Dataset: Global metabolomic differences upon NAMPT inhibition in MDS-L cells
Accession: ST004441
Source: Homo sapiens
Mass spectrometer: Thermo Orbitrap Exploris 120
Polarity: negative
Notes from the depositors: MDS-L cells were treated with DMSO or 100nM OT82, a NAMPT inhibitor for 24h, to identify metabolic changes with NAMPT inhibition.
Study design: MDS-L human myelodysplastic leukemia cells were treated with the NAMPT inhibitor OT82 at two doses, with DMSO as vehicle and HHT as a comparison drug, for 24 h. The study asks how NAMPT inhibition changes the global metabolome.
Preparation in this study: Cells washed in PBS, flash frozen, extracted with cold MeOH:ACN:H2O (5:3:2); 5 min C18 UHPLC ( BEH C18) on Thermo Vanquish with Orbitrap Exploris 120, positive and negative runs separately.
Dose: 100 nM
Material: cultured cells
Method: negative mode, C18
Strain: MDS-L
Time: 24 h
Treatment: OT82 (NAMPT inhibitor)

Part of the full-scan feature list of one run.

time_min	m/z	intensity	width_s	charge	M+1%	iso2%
2.74	678.450	3.1e4	3	-	-	-
2.74	671.351	2.9e4	8	-	-	-
2.74	73.030	2.8e4	2	-	-	-
2.75	297.243	8.3e4	2	-	-	-
2.75	301.217	5.2e4	3	-	-	-
2.75	616.356	4.3e4	7	-	-	-
2.75	512.290	4.0e4	4	-	-	-
2.75	249.078	3.9e4	5	-	-	-
2.75	654.462	3.6e4	11	-	-	-
2.75	359.171	2.9e4	2	-	-	-
2.75	83.050	2.8e4	2	-	-	-
2.75	201.113	5.3e4	11	-	-	-
2.75	227.129	4.0e4	5	-	-	-
2.75	155.035	3.8e4	12	-	-	-
2.75	136.893	3.7e4	3	-	-	-
2.75	117.019	3.7e4	11	-	-	-
2.75	395.293	3.2e4	2	-	-	-
2.75	369.268	3.0e4	2	-	-	-
2.76	99.926	2.8e5	11	-	-	-
2.76	135.971	9.4e4	40	-	-	-
2.76	349.205	6.1e4	3	-	-	-
2.76	100.926	4.5e4	4	-	-	-
2.76	515.282	4.0e4	4	-	-	-
2.76	173.118	3.3e4	5	-	-	-
2.76	116.951	2.8e4	2	-	-	-
2.77	145.051	4.0e4	1	-	-	-
2.77	233.103	4.0e4	3	-	-	-
2.77	516.391	4.1e5	1	1	38	-
2.77	124.002	2.3e5	1	-	-	-
2.77	450.271	2.0e5	1	-	-	-
2.77	79.030	1.1e5	2	-	-	-
2.77	95.025	7.0e4	2	-	-	-
2.77	595.369	6.4e4	3	-	-	-
2.77	128.942	5.4e4	10	-	-	-
2.77	130.931	4.6e4	3	-	-	-
2.77	207.012	4.1e4	8	-	-	-
2.77	137.987	3.5e4	15	-	-	-
2.77	307.195	3.4e4	10	-	-	-
2.77	285.134	3.3e4	3	-	-	-
2.77	247.082	3.1e4	4	-	-	-
2.77	360.193	3.1e4	1	-	-	-
2.78	180.034	1.6e5	22	-	-	-
2.78	126.936	6.6e4	11	-	-	-
2.78	614.563	5.3e4	20	-	-	-
2.78	279.164	5.1e4	3	-	-	-
2.78	210.044	4.0e4	6	-	-	-
2.78	289.093	3.7e4	4	-	-	-
2.78	283.119	3.6e4	2	-	-	-
2.78	470.286	3.6e4	2	-	-	-
2.78	222.125	3.4e4	2	-	-	-
2.78	421.148	3.1e4	3	-	-	-
2.78	172.958	3.1e4	3	-	-	-
2.78	366.222	3.0e4	2	-	-	-
2.78	187.098	9.6e4	13	-	-	-
2.78	75.009	4.3e4	26	-	-	-
2.78	479.356	3.2e4	3	-	-	-
2.78	183.066	3.0e4	2	-	-	-
2.78	240.081	2.9e4	3	-	-	-
2.78	255.124	2.8e4	1	-	-	-
2.78	225.796	2.8e4	2	-	-	-
2.78	133.992	9.2e4	12	-	-	-
2.78	411.348	5.6e4	3	-	-	-
2.78	323.090	3.5e4	6	-	-	-
2.78	116.952	2.9e4	1	-	-	-
2.78	158.082	2.9e4	2	-	-	-
2.79	279.233	3.2e5	2	1	23	-
2.79	143.108	4.3e4	10	-	-	-
2.79	116.893	3.4e4	5	-	-	-
2.79	83.025	1.6e5	1	-	-	-
2.79	239.060	1.5e5	2	-	-	-
2.79	100.934	1.2e5	26	-	-	-
2.79	355.264	8.3e4	2	-	-	-
2.79	317.124	6.0e4	8	-	-	-
2.79	223.028	5.7e4	1	-	-	-
2.79	160.912	5.2e4	1	-	-	-
2.79	313.079	5.1e4	2	-	-	-
2.79	393.313	4.4e4	9	-	-	-
2.80	185.045	5.1e4	4	-	-	-
2.80	864.570	2.9e4	2	-	-	-
2.80	609.528	1.0e5	3	-	-	-
2.80	442.266	3.7e4	6	-	-	-
2.80	320.190	3.5e4	8	-	-	-
2.80	542.301	2.8e4	3	-	-	-
2.80	451.325	2.8e4	4	-	-	-
2.81	337.205	1.4e5	6	-	-	-
2.81	131.035	8.4e4	4	-	-	-
2.81	134.047	3.7e4	4	-	-	-
2.81	287.150	3.2e4	2	-	-	-
2.81	571.513	3.0e5	2	1	42	-
2.81	171.832	4.4e4	9	-	-	-
2.81	285.098	4.3e4	7	-	-	-
2.81	137.024	4.2e4	18	-	-	-
2.81	391.262	3.9e4	2	-	-	-
2.81	247.119	2.9e4	3	-	-	-
2.81	180.957	2.9e4	2	-	-	-
2.81	538.387	2.9e4	3	-	-	-
2.82	345.155	5.4e4	4	-	-	-
2.82	100.926	4.8e4	5	-	-	-
2.82	655.456	4.2e4	12	-	-	-
2.82	129.976	4.2e4	5	-	-	-
2.82	715.610	4.2e4	3	-	-	-
2.82	779.571	3.9e4	5	-	-	-
2.82	171.030	3.6e4	3	-	-	-
2.82	317.161	3.1e4	4	-	-	-
2.82	211.134	3.6e4	3	-	-	-
2.82	501.398	2.9e4	12	-	-	-
2.82	302.073	2.7e4	4	-	-	-
2.82	157.872	4.7e4	11	-	-	-
2.82	679.547	4.6e4	7	-	-	-
2.82	189.077	3.7e4	5	-	-	-
2.82	239.093	3.0e4	5	-	-	-
2.82	99.008	2.8e4	2	-	-	-
2.83	299.114	4.4e4	8	-	-	-
2.83	229.145	4.0e4	6	-	-	-
2.83	538.377	3.5e4	4	-	-	-
2.83	705.571	3.2e4	2	-	-	-
2.83	130.957	2.9e4	3	-	-	-
2.83	327.180	6.9e4	2	-	-	-
2.83	450.297	5.0e4	4	-	-	-
2.83	113.024	3.9e4	8	-	-	-
2.83	138.020	2.9e4	2	-	-	-
2.83	332.174	2.8e4	3	-	-	-
2.84	299.259	8.8e4	3	-	-	-
2.84	288.778	4.9e4	5	-	-	-
2.84	731.436	4.2e4	4	-	-	-
2.84	242.176	4.1e4	5	-	-	-
2.84	249.985	4.0e4	17	-	-	-
2.84	169.087	3.8e4	2	-	-	-
2.84	405.286	3.5e4	2	-	-	-
2.84	315.109	3.2e4	2	-	-	-
2.84	122.024	3.1e4	14	-	-	-
2.84	237.099	3.0e4	3	-	-	-
2.84	257.176	3.0e4	8	-	-	-
2.84	215.051	2.8e4	2	-	-	-
2.84	671.297	5.4e4	10	-	-	-
2.84	115.004	5.1e4	10	-	-	-
2.84	271.228	3.2e4	2	-	-	-
2.84	837.543	3.0e4	5	-	-	-
2.84	213.186	2.8e4	5	-	-	-
2.84	246.106	2.8e4	3	-	-	-
2.85	365.247	1.2e5	1	-	-	-
2.85	527.253	4.9e4	6	-	-	-
2.85	155.071	4.3e4	21	-	-	-
2.85	417.211	3.4e4	5	-	-	-
2.85	563.248	3.1e4	6	-	-	-
2.85	168.989	9.7e4	19	-	-	-
2.85	160.869	3.8e4	2	-	-	-
2.85	221.800	3.5e4	24	-	-	-
2.85	687.579	3.0e4	2	-	-	-
2.85	121.039	3.0e4	4	-	-	-
2.86	204.973	7.2e4	2	-	-	-
2.86	145.027	4.4e4	6	-	-	-
2.86	249.078	4.1e4	2	-	-	-
2.86	571.325	4.0e4	5	-	-	-
2.86	221.067	3.2e4	6	-	-	-
2.86	301.093	3.1e4	5	-	-	-
2.86	116.944	2.9e4	3	-	-	-
2.86	283.119	2.9e4	3	-	-	-
2.86	305.249	1.3e5	2	-	-	-
2.86	323.220	1.1e5	2	-	-	-
2.86	229.072	7.4e4	13	-	-	-
2.86	199.170	4.4e4	9	-	-	-
2.86	701.539	4.2e4	10	-	-	-
2.86	395.293	3.4e4	6	-	-	-
2.87	789.548	3.8e4	9	-	-	-
2.87	185.045	3.7e4	4	-	-	-
2.87	211.059	3.1e4	7	-	-	-
2.87	345.155	3.0e4	3	-	-	-
2.87	479.356	3.0e4	5	-	-	-
2.87	911.566	2.8e4	2	-	-	-
2.87	127.001	4.3e5	21	-	-	-
2.87	161.914	4.2e5	9	-	-	-
2.87	524.277	4.0e4	3	-	-	-
2.87	211.134	3.3e4	3	-	-	-
2.87	119.947	1.7e5	59	-	-	-
2.87	339.327	1.0e5	6	-	-	-
2.87	73.030	4.3e4	6	-	-	-
2.87	211.988	3.1e4	17	-	-	-
2.87	279.127	2.8e4	3	-	-	-
2.88	561.438	2.9e4	5	-	-	-
2.89	500.278	5.2e4	9	-	-	-
2.89	415.306	4.6e4	2	-	-	-
2.89	207.012	4.0e4	4	-	-	-
2.89	285.207	3.7e4	5	-	-	-
2.89	222.125	3.4e4	3	-	-	-
2.89	145.039	3.1e4	7	-	-	-
2.89	169.087	4.3e4	12	-	-	-
2.89	162.866	3.9e4	8	-	-	-
2.89	158.911	3.3e4	1	-	-	-
2.90	135.895	2.1e5	17	-	-	-
2.90	145.051	5.9e4	8	-	-	-
2.90	145.027	3.5e4	7	-	-	-
2.90	272.971	3.2e4	4	-	-	-
2.90	116.910	2.8e4	3	-	-	-
2.90	267.233	1.4e5	2	1	20	-
2.90	381.337	7.2e4	2	-	-	-
2.90	217.108	5.6e4	12	-	-	-
2.90	157.872	5.3e4	2	-	-	-
2.90	315.145	4.5e4	11	-	-	-
2.90	549.290	4.4e4	4	-	-	-
